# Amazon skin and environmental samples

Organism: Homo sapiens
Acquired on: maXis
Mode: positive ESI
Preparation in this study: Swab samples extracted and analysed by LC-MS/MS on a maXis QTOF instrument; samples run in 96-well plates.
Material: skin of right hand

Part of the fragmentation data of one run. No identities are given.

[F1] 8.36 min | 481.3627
msms = [(85.100, 253), (98.984, 151), (100.119, 142), (113.134, 170), (151.101, 131), (185.142, 146), (187.034, 419), (214.117, 142), (214.149, 114), (231.125, 120), (233.170, 153), (246.160, 124), (257.185, 114), (261.183, 122), (272.198, 164), (285.294, 127), (327.289, 120), (369.233, 319), (370.253, 172), (395.300, 133), (400.300, 116), (401.343, 122), (413.247, 146), (423.253, 255), (423.322, 124), (424.255, 131), (444.355, 127), (446.857, 133), (448.338, 114), (463.352, 190), (463.385, 122), (464.378, 114), (478.306, 153), (479.285, 162), (479.353, 153), (481.363, 1000)]

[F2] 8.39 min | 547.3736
msms = [(95.012, 52), (123.040, 31), (146.985, 45), (149.131, 29), (167.076, 31), (185.218, 41), (235.199, 33), (251.913, 31), (279.199, 37), (283.260, 39), (321.934, 28), (355.280, 389), (356.283, 124), (358.292, 40), (360.255, 32), (382.283, 37), (397.299, 44), (397.339, 32), (401.045, 35), (405.304, 32), (410.149, 32), (435.248, 638), (435.400, 44), (436.251, 185), (437.251, 49), (439.967, 29), (479.302, 29), (527.987, 36), (528.470, 31), (544.437, 107), (544.991, 39), (545.355, 62), (545.406, 49), (545.821, 34), (545.863, 37), (547.372, 1000)]

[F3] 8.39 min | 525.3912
msms = [(80.952, 94), (113.135, 61), (123.042, 66), (125.002, 162), (127.082, 111), (133.086, 150), (143.011, 71), (169.026, 60), (221.132, 72), (223.043, 60), (231.064, 489), (236.237, 68), (257.061, 65), (270.243, 63), (292.889, 61), (307.113, 64), (311.259, 78), (334.249, 67), (376.937, 68), (387.791, 70), (389.213, 64), (390.972, 61), (413.264, 1000), (414.270, 231), (460.893, 67), (467.275, 75), (471.271, 74), (476.382, 65), (479.176, 78), (486.361, 102), (492.237, 88), (507.419, 71), (522.597, 89), (523.313, 89), (523.598, 107), (525.393, 467)]

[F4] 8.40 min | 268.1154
msms = [(85.099, 93), (87.046, 107), (95.089, 131), (97.103, 123), (98.983, 90), (99.119, 97), (101.063, 251), (108.084, 28), (109.107, 133), (113.103, 103), (123.117, 87), (167.102, 90), (171.995, 57), (172.095, 346), (186.111, 831), (187.122, 54), (188.084, 92), (203.137, 75), (204.187, 95), (208.129, 70), (210.136, 103), (212.146, 100), (213.144, 126), (221.096, 85), (223.141, 92), (239.189, 102), (246.310, 102), (249.138, 93), (249.257, 79), (251.132, 105), (251.201, 89), (268.116, 1000)]

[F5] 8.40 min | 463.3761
msms = [(99.076, 325), (107.088, 374), (109.101, 503), (111.045, 356), (123.082, 337), (123.122, 337), (133.099, 393), (172.094, 350), (173.125, 319), (193.192, 423), (233.228, 337), (269.185, 356), (272.253, 331), (273.184, 374), (287.208, 534), (299.279, 331), (315.234, 344), (329.314, 331), (355.225, 472), (365.192, 472), (381.351, 589), (389.343, 368), (401.362, 399), (402.352, 362), (423.324, 337), (425.352, 380), (427.303, 356), (427.357, 1000), (428.358, 981), (429.361, 515), (445.365, 644), (460.206, 331), (461.231, 350), (461.269, 356), (461.369, 356), (463.369, 632)]

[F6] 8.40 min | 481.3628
msms = [(89.059, 98), (98.986, 214), (112.057, 149), (124.039, 108), (124.997, 117), (187.038, 272), (188.041, 121), (221.011, 136), (241.130, 136), (245.144, 113), (254.102, 236), (255.076, 119), (257.188, 113), (259.169, 115), (261.240, 163), (268.256, 108), (281.236, 102), (285.183, 132), (296.117, 104), (301.222, 108), (314.272, 144), (317.232, 125), (325.146, 102), (333.345, 108), (369.238, 333), (370.321, 168), (397.275, 115), (423.752, 130), (443.351, 134), (461.273, 106), (464.359, 117), (465.334, 102), (473.181, 113), (478.315, 113), (479.347, 1000), (481.360, 852)]

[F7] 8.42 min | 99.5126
msms = [(91.501, 561), (97.009, 299), (99.513, 1000)]

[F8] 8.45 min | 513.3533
msms = [(89.062, 120), (123.044, 195), (133.088, 220), (134.092, 99), (142.099, 121), (167.063, 101), (185.156, 125), (195.061, 104), (200.108, 125), (214.152, 123), (231.063, 115), (256.236, 99), (266.244, 99), (287.171, 125), (297.218, 217), (298.216, 120), (309.287, 130), (329.201, 118), (339.227, 149), (345.755, 116), (355.251, 144), (356.266, 104), (396.317, 132), (397.273, 202), (399.185, 198), (399.248, 220), (429.165, 103), (455.309, 111), (456.257, 106), (469.368, 285), (470.373, 171), (471.342, 120), (475.319, 111), (511.309, 306), (511.367, 154), (513.355, 1000)]

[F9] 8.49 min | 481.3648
msms = [(98.985, 149), (111.118, 78), (113.135, 39), (123.082, 41), (124.999, 51), (134.073, 40), (147.079, 45), (177.091, 62), (187.037, 312), (187.112, 50), (188.040, 41), (188.114, 38), (208.097, 40), (227.198, 41), (245.144, 46), (245.188, 41), (254.094, 43), (267.154, 43), (313.198, 45), (314.219, 38), (316.231, 38), (365.267, 51), (369.240, 1000), (370.249, 96), (370.332, 40), (382.314, 39), (393.307, 45), (423.245, 40), (437.294, 38), (439.318, 51), (441.345, 54), (463.351, 182), (464.356, 78), (479.346, 216), (479.440, 43), (481.362, 741)]

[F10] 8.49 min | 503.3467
msms = [(97.033, 24), (99.046, 29), (114.090, 34), (115.140, 29), (117.092, 47), (118.094, 33), (125.097, 28), (146.118, 29), (149.026, 28), (153.129, 25), (175.134, 52), (191.007, 42), (233.187, 32), (270.008, 28), (270.080, 28), (311.255, 292), (311.305, 25), (312.261, 99), (380.024, 26), (391.222, 767), (391.287, 24), (392.225, 179), (392.271, 39), (392.475, 37), (393.230, 50), (394.040, 31), (413.344, 29), (423.114, 26), (460.329, 25), (463.310, 26), (487.318, 26), (488.117, 28), (501.156, 28), (501.340, 46), (501.383, 43), (503.348, 1000)]

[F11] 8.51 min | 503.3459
msms = [(95.088, 40), (115.110, 31), (117.093, 48), (118.096, 33), (127.082, 36), (146.985, 32), (155.106, 32), (175.134, 36), (176.144, 43), (182.042, 31), (191.011, 62), (226.222, 31), (277.252, 31), (289.240, 32), (301.219, 34), (311.253, 279), (311.291, 69), (312.267, 40), (314.071, 33), (327.293, 36), (349.262, 44), (382.329, 35), (391.222, 788), (392.222, 155), (392.440, 31), (393.242, 71), (411.370, 32), (460.354, 72), (462.350, 46), (463.324, 33), (463.370, 42), (464.353, 38), (465.362, 57), (501.319, 57), (501.378, 54), (503.345, 1000)]

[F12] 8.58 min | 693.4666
msms = [(89.059, 58), (125.007, 52), (195.042, 43), (243.153, 43), (287.150, 50), (311.298, 42), (355.278, 45), (367.109, 159), (440.351, 57), (443.318, 45), (483.366, 118), (487.346, 57), (501.376, 463), (502.382, 97), (503.341, 51), (503.382, 49), (505.353, 43), (511.732, 44), (523.303, 42), (557.404, 49), (563.325, 108), (569.348, 46), (581.342, 155), (582.340, 50), (585.376, 46), (608.378, 47), (619.421, 42), (683.445, 92), (683.951, 79), (690.458, 52), (690.510, 51), (691.349, 46), (691.446, 52), (691.502, 67), (691.611, 43), (693.467, 1000)]

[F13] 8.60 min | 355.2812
msms = [(99.064, 71), (101.043, 76), (102.044, 80), (111.116, 83), (121.039, 82), (131.089, 96), (161.134, 102), (164.106, 91), (181.198, 109), (188.974, 85), (195.170, 58), (229.036, 58), (229.135, 50), (235.202, 49), (266.728, 96), (294.116, 74), (296.339, 58), (297.110, 77), (311.126, 66), (312.327, 514), (312.998, 60), (313.326, 316), (314.149, 50), (314.330, 74), (315.055, 50), (320.249, 53), (327.289, 58), (331.303, 228), (332.300, 66), (333.290, 61), (337.149, 47), (352.707, 60), (353.185, 52), (353.274, 69), (353.357, 88), (355.282, 1000)]

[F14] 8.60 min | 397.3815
msms = [(95.086, 97), (97.102, 99), (100.991, 119), (105.069, 108), (107.088, 229), (111.118, 101), (115.050, 112), (121.106, 139), (123.084, 108), (135.116, 148), (136.116, 90), (137.099, 121), (137.132, 90), (147.118, 240), (149.136, 108), (151.152, 97), (152.156, 96), (165.162, 119), (177.167, 97), (178.986, 114), (189.162, 161), (193.195, 110), (199.145, 126), (215.179, 204), (216.187, 123), (219.262, 119), (238.102, 107), (244.270, 96), (254.101, 177), (257.220, 117), (300.271, 117), (301.295, 110), (358.213, 117), (378.330, 153), (380.353, 97), (397.383, 1000)]

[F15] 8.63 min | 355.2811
msms = [(93.073, 66), (100.066, 45), (111.082, 83), (121.106, 51), (123.097, 64), (125.073, 48), (127.084, 52), (145.142, 45), (156.083, 70), (176.976, 60), (183.176, 42), (209.192, 56), (213.025, 39), (235.120, 47), (254.118, 44), (266.255, 41), (282.277, 57), (283.173, 52), (284.147, 39), (298.115, 74), (303.307, 38), (312.326, 615), (312.372, 44), (313.173, 40), (313.331, 277), (314.336, 48), (326.880, 44), (330.878, 33), (331.301, 68), (338.340, 26), (339.348, 59), (350.757, 30), (353.241, 31), (353.300, 36), (353.342, 43), (355.283, 1000)]

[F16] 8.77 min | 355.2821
msms = [(81.072, 89), (83.084, 69), (97.070, 50), (111.114, 76), (114.093, 36), (121.995, 70), (123.119, 50), (125.099, 58), (126.104, 58), (128.110, 86), (131.066, 38), (133.003, 42), (139.150, 65), (156.137, 54), (163.150, 134), (166.987, 58), (170.154, 50), (172.091, 45), (173.099, 24), (184.105, 53), (215.128, 41), (240.232, 44), (275.171, 62), (285.194, 73), (295.987, 64), (321.322, 67), (322.313, 83), (326.340, 57), (338.339, 221), (338.867, 38), (339.342, 73), (353.144, 63), (353.225, 54), (353.263, 61), (355.282, 1000)]

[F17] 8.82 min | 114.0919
msms = [(113.070, 106), (113.092, 76), (113.107, 195), (114.093, 1000)]

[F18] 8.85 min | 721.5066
msms = [(89.063, 453), (135.128, 241), (177.161, 184), (186.085, 209), (217.077, 222), (232.133, 213), (263.046, 209), (269.133, 203), (283.261, 425), (293.223, 206), (327.076, 416), (349.176, 188), (439.202, 597), (452.338, 184), (495.263, 553), (496.271, 200), (497.266, 238), (499.244, 238), (531.389, 303), (551.319, 238), (597.438, 209), (603.098, 206), (607.393, 531), (611.351, 291), (631.563, 194), (663.453, 587), (664.454, 375), (685.430, 803), (686.804, 184), (701.484, 200), (703.487, 241), (716.828, 262), (718.585, 184), (719.508, 397), (719.612, 316), (721.513, 1000)]

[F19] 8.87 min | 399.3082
msms = [(85.104, 109), (97.062, 67), (100.042, 67), (115.039, 61), (121.118, 69), (125.092, 84), (127.113, 75), (131.084, 67), (135.119, 80), (163.147, 69), (167.078, 102), (172.100, 68), (239.226, 80), (256.169, 71), (272.201, 54), (275.273, 65), (289.135, 58), (290.032, 86), (311.042, 77), (315.267, 76), (323.327, 57), (327.314, 77), (338.338, 151), (339.349, 90), (340.359, 69), (342.098, 64), (360.184, 80), (367.236, 82), (379.314, 84), (381.354, 67), (396.412, 57), (397.200, 61), (397.279, 62), (397.315, 72), (397.370, 69), (399.308, 1000)]

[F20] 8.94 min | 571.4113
msms = [(81.030, 540), (95.100, 194), (99.137, 182), (115.114, 554), (117.094, 296), (125.002, 220), (135.125, 220), (157.125, 214), (172.094, 188), (173.155, 501), (175.138, 202), (185.132, 487), (187.000, 182), (187.041, 223), (214.152, 933), (232.121, 197), (232.205, 346), (233.175, 375), (243.182, 328), (263.250, 214), (275.263, 188), (295.238, 214), (363.720, 199), (371.245, 223), (417.266, 202), (457.288, 290), (528.585, 220), (528.969, 194), (545.381, 202), (552.316, 238), (552.490, 243), (553.420, 276), (553.497, 240), (554.448, 194), (569.348, 660), (569.429, 1000)]

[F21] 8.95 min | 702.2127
msms = [(147.065, 99), (149.046, 97), (167.055, 88), (207.033, 205), (223.065, 562), (225.043, 117), (265.020, 129), (267.000, 475), (281.051, 607), (282.050, 191), (285.010, 275), (286.009, 86), (297.082, 263), (298.083, 101), (299.061, 421), (341.018, 234), (342.016, 200), (343.014, 111), (355.069, 1000), (356.069, 283), (357.070, 263), (359.027, 217), (360.029, 74), (371.102, 795), (372.104, 394), (373.099, 255), (429.090, 340), (430.087, 189), (431.087, 90), (445.120, 432), (446.121, 197), (447.118, 84), (487.372, 103), (519.137, 81), (699.561, 135), (700.440, 76)]

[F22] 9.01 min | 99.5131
msms = [(91.509, 1000)]

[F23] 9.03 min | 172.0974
msms = [(87.040, 220), (87.096, 273), (112.076, 282), (112.101, 239), (113.071, 517), (143.111, 335), (154.065, 316), (170.081, 234), (172.095, 1000)]

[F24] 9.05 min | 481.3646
msms = [(82.076, 79), (98.983, 70), (104.969, 54), (158.970, 88), (162.904, 84), (206.200, 54), (223.129, 67), (233.067, 50), (237.109, 55), (251.128, 49), (253.142, 90), (254.100, 197), (278.120, 49), (311.196, 58), (315.152, 80), (324.171, 50), (324.213, 103), (343.254, 71), (365.281, 167), (366.289, 57), (369.236, 126), (370.264, 86), (407.286, 71), (410.919, 70), (414.262, 59), (418.249, 61), (423.320, 141), (441.296, 1000), (442.302, 285), (450.340, 52), (459.273, 57), (463.381, 74), (464.438, 74), (479.185, 53), (479.385, 79), (481.366, 397)]

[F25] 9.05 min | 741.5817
msms = [(189.050, 64), (194.998, 70), (204.119, 70), (215.154, 62), (218.136, 75), (231.137, 63), (250.162, 81), (255.231, 102), (273.045, 81), (277.968, 79), (284.965, 63), (291.235, 71), (307.263, 73), (316.093, 64), (325.802, 74), (326.265, 70), (329.314, 70), (374.214, 80), (375.842, 67), (411.128, 63), (499.368, 62), (518.360, 76), (521.388, 68), (597.434, 84), (609.741, 82), (611.411, 108), (652.451, 64), (683.452, 92), (720.313, 72), (734.973, 67), (738.508, 84), (738.581, 268), (739.468, 214), (739.581, 457), (739.892, 84), (741.582, 1000)]

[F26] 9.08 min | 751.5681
msms = [(101.074, 66), (127.113, 69), (233.115, 85), (239.127, 70), (239.198, 65), (261.134, 63), (270.259, 67), (281.242, 62), (283.149, 62), (291.228, 64), (314.149, 65), (335.184, 61), (337.112, 77), (367.194, 72), (455.324, 85), (461.256, 61), (461.918, 62), (470.400, 66), (497.377, 112), (559.418, 179), (561.304, 77), (669.435, 68), (683.473, 80), (704.490, 64), (713.446, 63), (747.556, 80), (747.615, 79), (748.440, 65), (748.528, 67), (748.618, 72), (748.641, 82), (748.687, 83), (749.030, 82), (749.556, 138), (749.626, 122), (751.569, 1000)]

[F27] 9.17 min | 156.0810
msms = [(109.080, 112), (109.095, 78), (128.065, 137), (156.081, 1000)]

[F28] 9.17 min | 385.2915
msms = [(106.072, 96), (111.118, 126), (120.969, 77), (145.099, 68), (148.987, 70), (157.078, 96), (158.972, 109), (160.989, 106), (167.048, 167), (178.166, 78), (184.167, 89), (209.108, 109), (210.990, 123), (215.128, 102), (217.083, 99), (256.016, 92), (262.057, 114), (268.123, 51), (276.072, 61), (283.089, 90), (303.289, 49), (313.142, 75), (317.179, 78), (321.286, 56), (326.287, 73), (337.196, 84), (338.344, 96), (339.119, 63), (341.066, 78), (343.862, 61), (344.943, 63), (383.127, 84), (383.267, 77), (383.314, 75), (383.376, 60), (385.291, 1000)]

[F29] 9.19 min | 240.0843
msms = [(95.084, 228), (99.062, 165), (111.114, 107), (141.132, 162), (158.086, 456), (159.085, 162), (172.098, 871), (180.073, 173), (184.205, 188), (186.223, 210), (194.096, 198), (199.063, 191), (221.229, 191), (225.117, 140), (240.081, 1000)]

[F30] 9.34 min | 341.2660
msms = [(86.099, 156), (102.093, 122), (110.070, 124), (111.082, 124), (125.095, 74), (150.103, 65), (175.009, 129), (186.091, 34), (187.027, 83), (214.210, 106), (216.936, 135), (231.107, 135), (239.047, 83), (248.135, 187), (268.266, 95), (299.245, 97), (324.203, 52), (338.135, 72), (339.196, 79), (339.260, 111), (339.291, 65), (339.335, 174), (341.265, 1000)]

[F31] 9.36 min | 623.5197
msms = [(97.103, 48), (126.095, 66), (159.138, 40), (169.022, 39), (175.014, 36), (178.110, 42), (206.989, 43), (228.080, 45), (233.155, 44), (252.880, 52), (296.302, 43), (315.193, 45), (321.164, 54), (323.084, 38), (356.049, 37), (359.309, 38), (391.240, 42), (395.391, 36), (399.300, 75), (409.360, 40), (454.344, 42), (504.289, 48), (520.680, 42), (553.382, 48), (562.991, 43), (583.381, 51), (597.472, 37), (604.549, 42), (620.451, 69), (620.512, 107), (620.950, 42), (621.428, 65), (621.506, 533), (623.519, 1000)]

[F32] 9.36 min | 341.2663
msms = [(83.084, 80), (125.135, 54), (139.108, 69), (142.940, 71), (167.082, 60), (196.859, 87), (200.114, 89), (203.069, 92), (242.251, 98), (245.110, 94), (269.205, 57), (272.237, 25), (275.118, 51), (281.182, 46), (281.272, 66), (297.291, 86), (301.077, 38), (301.138, 87), (301.226, 95), (322.312, 74), (328.131, 78), (339.112, 52), (339.183, 83), (339.243, 80), (339.326, 114), (339.676, 101), (341.266, 1000)]

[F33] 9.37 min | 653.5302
msms = [(89.059, 33), (95.088, 31), (107.970, 31), (109.099, 31), (173.094, 35), (173.153, 42), (204.173, 31), (226.180, 36), (237.213, 31), (250.244, 35), (253.225, 70), (254.111, 44), (279.129, 38), (337.295, 39), (338.241, 33), (341.260, 33), (368.242, 36), (420.219, 31), (429.340, 38), (467.305, 45), (481.315, 39), (485.369, 38), (498.329, 31), (589.432, 32), (616.875, 42), (617.883, 38), (624.900, 38), (650.408, 69), (650.539, 160), (650.916, 36), (651.519, 403), (651.638, 33), (652.009, 32), (653.531, 1000)]

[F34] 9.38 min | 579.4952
msms = [(82.991, 46), (107.976, 60), (166.106, 44), (172.096, 50), (177.119, 43), (186.900, 57), (187.109, 46), (189.165, 62), (206.886, 38), (223.141, 40), (240.084, 46), (283.273, 39), (301.208, 46), (311.259, 40), (325.210, 54), (326.312, 46), (327.235, 45), (354.243, 51), (354.348, 43), (375.098, 44), (392.881, 37), (414.987, 38), (424.272, 45), (430.280, 53), (462.940, 40), (511.930, 41), (514.840, 48), (535.330, 40), (544.369, 39), (574.388, 39), (576.431, 40), (576.488, 44), (577.372, 42), (577.441, 106), (577.481, 172), (579.495, 1000)]

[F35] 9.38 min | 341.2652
msms = [(93.069, 100), (96.927, 94), (106.952, 130), (117.063, 124), (172.091, 82), (206.080, 124), (209.091, 64), (216.927, 104), (241.235, 74), (267.150, 108), (272.047, 116), (281.132, 72), (283.189, 84), (284.201, 74), (301.144, 88), (301.271, 50), (304.311, 106), (322.312, 70), (337.704, 76), (338.343, 88), (339.119, 80), (339.170, 92), (339.339, 66), (341.267, 1000)]

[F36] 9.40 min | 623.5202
msms = [(121.098, 53), (141.120, 54), (148.936, 53), (161.140, 66), (162.141, 56), (211.094, 126), (254.102, 105), (284.821, 47), (296.261, 51), (297.720, 62), (331.167, 61), (339.189, 50), (342.992, 48), (355.284, 48), (370.802, 61), (394.234, 59), (397.283, 50), (454.984, 47), (480.339, 62), (493.830, 48), (496.830, 51), (533.395, 51), (536.526, 52), (555.057, 68), (557.416, 61), (559.262, 50), (569.344, 54), (576.201, 57), (588.540, 49), (596.428, 57), (599.743, 73), (617.413, 46), (620.531, 131), (620.931, 112), (621.505, 871), (623.518, 1000)]

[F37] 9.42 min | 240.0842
msms = [(80.949, 205), (87.043, 343), (153.136, 111), (158.080, 328), (172.098, 636), (173.099, 184), (174.092, 81), (186.226, 175), (198.114, 223), (240.087, 1000)]

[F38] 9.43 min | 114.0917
msms = [(81.056, 131), (114.091, 1000)]

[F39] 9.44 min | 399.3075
msms = [(123.122, 47), (149.131, 26), (153.072, 27), (160.966, 33), (167.079, 42), (172.094, 48), (173.099, 24), (218.089, 44), (218.130, 32), (229.195, 47), (233.228, 32), (245.066, 26), (254.095, 36), (266.147, 32), (285.251, 13), (286.814, 31), (295.037, 34), (300.274, 28), (316.203, 20), (331.008, 29), (331.160, 25), (353.174, 34), (355.843, 21), (379.323, 26), (382.119, 32), (394.680, 26), (396.848, 21), (397.211, 26), (397.240, 36), (397.301, 68), (397.335, 21), (397.379, 68), (399.307, 1000)]

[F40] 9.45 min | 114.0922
msms = [(113.065, 138), (113.106, 158), (114.092, 1000), (114.148, 63)]
